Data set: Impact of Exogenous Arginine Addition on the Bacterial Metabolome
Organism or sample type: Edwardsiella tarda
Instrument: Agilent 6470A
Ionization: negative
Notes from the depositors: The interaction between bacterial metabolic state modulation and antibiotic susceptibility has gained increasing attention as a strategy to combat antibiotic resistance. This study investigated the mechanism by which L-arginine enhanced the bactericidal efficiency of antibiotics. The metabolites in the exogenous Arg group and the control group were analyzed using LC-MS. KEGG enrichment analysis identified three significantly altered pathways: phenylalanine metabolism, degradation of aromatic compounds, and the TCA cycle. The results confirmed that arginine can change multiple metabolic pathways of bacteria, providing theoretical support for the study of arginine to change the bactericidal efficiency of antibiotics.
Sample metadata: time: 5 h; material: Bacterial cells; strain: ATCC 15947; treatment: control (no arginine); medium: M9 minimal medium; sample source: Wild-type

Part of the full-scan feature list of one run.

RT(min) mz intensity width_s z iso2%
0.24 112.9843 6.7e6 4 - -
0.31 155.0340 9.1e6 17 - -
0.36 142.0260 6.6e6 17 1 -
0.36 114.0184 6.2e6 31 1 -
0.37 157.0132 8.8e6 17 - -
0.37 127.0025 7.9e6 18 - -
0.56 484.7882 1.2e7 2 - -
0.56 352.8529 1.0e7 4 - -
0.56 340.8531 6.3e6 3 1 -
0.56 123.9452 1.2e7 15 - -
0.56 386.8405 1.1e7 7 1 12
0.57 326.8295 1.1e7 10 1 -
0.58 231.9312 9.3e6 38 - -
0.65 180.8988 1.5e7 23 1 32
0.68 258.9155 8.8e6 24 - -
0.90 136.8617 6.7e6 26 - -
0.92 134.8642 2.0e7 26 - -
0.92 132.8668 1.9e7 32 - -
0.99 192.9279 6.9e6 39 - -
1.05 207.9307 2.8e7 33 - -
1.07 235.9259 3.6e7 33 1 -
1.13 158.9776 1.3e7 5 - -
1.13 320.8860 1.1e7 5 1 32
1.14 174.9552 6.5e7 5 1 1
1.14 304.9143 9.1e6 4 1 12
1.19 225.8968 1.1e7 18 1 30
1.20 178.9769 7.7e6 4 - -
1.22 248.9597 1.5e7 4 1 -
1.22 180.9724 1.4e7 4 1 -
1.22 316.9475 8.8e6 3 - -
1.22 332.9215 6.3e6 3 - -
1.23 112.9845 7.6e7 4 1 1
1.23 154.0613 3.6e7 5 1 1
1.23 128.9584 1.3e7 5 1 8
1.23 222.0492 1.1e7 4 1 -
1.23 264.9342 7.0e6 3 1 7
1.25 173.1036 1.4e7 5 1 -
1.26 172.0220 1.9e7 2 1 -
1.27 104.0341 2.9e7 5 1 -
1.28 132.8667 1.4e7 2 - -
1.28 134.8640 1.2e7 2 - -
1.28 161.9929 8.7e6 4 - -
1.29 162.8381 2.8e7 8 - -
1.29 164.8349 9.0e6 8 1 4
1.29 228.8994 8.9e6 4 - -
1.29 272.0069 8.0e6 4 1 36
1.29 255.8217 7.4e6 16 - -
1.29 217.8648 7.2e6 28 - -
1.29 257.8187 7.2e6 16 - -
1.30 214.0480 9.4e7 5 1 2
1.30 132.0291 4.4e7 5 1 1
1.30 160.8411 3.0e7 8 - -
1.31 197.8074 2.3e8 6 - -
1.31 195.8105 1.8e8 6 - -
1.31 199.8041 1.1e8 6 - -
1.31 201.8011 2.5e7 6 - -
1.32 193.8149 1.2e7 6 - -
1.33 118.0496 7.6e6 5 1 -
1.34 174.0876 4.1e7 5 1 1
1.34 131.0815 3.0e7 5 1 -
1.34 146.0448 2.7e7 5 1 -
1.34 210.0641 6.4e6 4 1 31
1.35 207.8362 3.6e7 10 - -
1.36 205.8392 3.8e7 10 - -
1.36 209.8330 1.2e7 10 - -
1.36 225.8967 1.0e7 38 - -
1.39 215.8679 1.1e7 28 - -
1.40 185.0213 3.9e7 5 1 1
1.40 157.8619 9.3e6 14 - -
1.41 215.9045 3.9e7 4 1 65
1.41 251.8812 1.1e7 4 1 95
1.41 132.8667 9.7e6 22 - -
1.41 134.8639 8.3e6 22 - -
1.41 235.9618 6.8e6 4 1 -
1.48 219.9305 7.8e6 4 1 -
1.48 199.8728 6.6e6 4 - -
1.50 235.9259 3.6e7 34 - -
1.55 116.9273 6.0e7 19 - -
1.60 116.9274 6.4e7 4 - -
1.63 116.9274 6.4e7 6 - -
1.63 117.9274 7.8e6 201 - -
1.64 190.9278 1.2e7 35 1 -
1.72 112.9844 1.1e8 2 - -
1.76 207.9307 2.5e7 34 - -
1.78 112.9845 3.2e8 8 1 -
1.83 116.9276 5.2e7 2 - -
1.93 112.9845 1.3e8 10 - -
1.96 231.9674 1.9e7 5 1 1
1.96 233.9466 1.4e7 8 1 2
1.96 157.0108 1.2e7 8 1 1
1.96 201.0375 1.2e7 5 1 -
2.04 116.9273 5.1e7 6 - -
2.15 116.9273 5.2e7 13 - -
2.19 128.0344 1.3e8 2 1 1
2.20 137.0344 1.2e7 7 1 -
2.20 115.9196 1.2e7 205 1 3
2.21 128.0341 1.6e8 3 1 1
2.21 196.0220 9.5e6 8 1 -
2.21 129.0373 9.4e6 7 1 -
2.21 272.9574 6.3e6 8 - -
